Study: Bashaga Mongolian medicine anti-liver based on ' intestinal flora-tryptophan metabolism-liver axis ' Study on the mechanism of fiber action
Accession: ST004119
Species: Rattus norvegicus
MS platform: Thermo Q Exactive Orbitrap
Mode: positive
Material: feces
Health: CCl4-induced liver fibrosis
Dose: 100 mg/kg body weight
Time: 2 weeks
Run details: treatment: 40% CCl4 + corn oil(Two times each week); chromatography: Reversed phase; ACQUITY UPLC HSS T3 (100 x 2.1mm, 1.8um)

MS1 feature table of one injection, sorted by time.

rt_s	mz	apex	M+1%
80	169.095	6.6e5	-
80	306.890	6.4e5	-
80	317.115	5.1e5	-
80	334.913	4.3e5	-
80	247.038	3.7e5	-
80	272.943	3.4e5	-
80	269.019	2.6e5	-
80	290.207	2.6e5	-
80	144.138	2.4e5	-
80	190.157	1.9e5	-
82	156.077	2.1e6	7
82	171.149	1.2e6	-
82	170.093	5.3e5	-
82	211.142	5.1e5	-
82	175.144	4.5e5	-
82	152.068	4.5e5	-
82	110.072	4.4e5	-
84	175.119	1.3e6	-
84	309.165	1.1e6	-
84	182.093	1.1e6	-
84	162.076	4.5e5	-
84	112.082	3.3e5	-
84	307.116	3.2e5	-
84	191.139	2.7e5	-
84	288.119	2.4e5	-
86	106.050	1.3e6	-
86	187.144	1.0e6	-
86	392.166	1.0e6	15
86	210.087	8.7e5	-
86	293.171	5.6e5	-
86	266.160	3.9e5	-
86	123.595	3.0e5	-
86	203.139	2.9e5	-
86	280.129	2.7e5	-
86	218.150	2.6e5	-
86	136.097	2.6e5	-
86	176.959	2.4e5	-
86	272.197	2.3e5	-
86	229.155	2.0e5	-
86	166.108	2.0e5	-
86	323.102	1.9e5	-
86	141.964	1.9e5	-
88	219.027	2.4e6	-
88	205.155	2.2e6	-
88	273.144	2.1e6	11
88	134.045	1.7e6	-
88	291.155	1.4e6	14
88	262.049	1.3e6	-
88	124.043	6.4e5	-
88	210.043	4.4e5	-
88	177.087	4.2e5	-
88	357.133	4.2e5	-
88	126.022	3.9e5	-
88	302.135	3.9e5	-
88	134.118	2.9e5	-
88	383.123	2.8e5	-
88	216.063	2.4e5	-
88	219.990	2.3e5	-
88	269.124	2.2e5	-
88	286.176	2.1e5	-
88	319.150	2.1e5	-
88	365.182	1.8e5	-
90	169.097	2.6e6	-
90	249.127	2.0e6	-
90	134.060	1.8e6	-
90	289.151	1.8e6	11
90	131.930	1.7e6	-
90	255.145	1.6e6	12
90	189.135	1.5e6	-
90	149.940	1.3e6	-
90	261.181	1.2e6	-
90	147.076	1.2e6	-
90	237.956	7.8e5	-
90	133.927	6.5e5	-
90	180.087	6.4e5	-
90	262.140	6.4e5	-
90	303.155	6.1e5	-
90	249.046	5.8e5	-
90	305.124	5.3e5	-
90	151.938	5.2e5	-
90	132.066	4.8e5	-
90	193.118	4.7e5	-
90	258.109	4.5e5	-
90	333.166	4.5e5	-
90	204.098	4.4e5	-
90	247.985	4.4e5	-
90	265.023	4.4e5	-
90	224.113	4.0e5	-
90	172.956	4.0e5	-
90	151.087	4.0e5	-
90	252.134	3.4e5	-
90	124.076	3.2e5	-
90	233.063	3.2e5	-
90	261.144	3.1e5	-
90	315.155	3.1e5	-
90	418.218	2.8e5	-
90	217.155	2.6e5	-
90	230.186	2.4e5	-
90	272.124	1.9e5	-
90	234.108	1.9e5	-
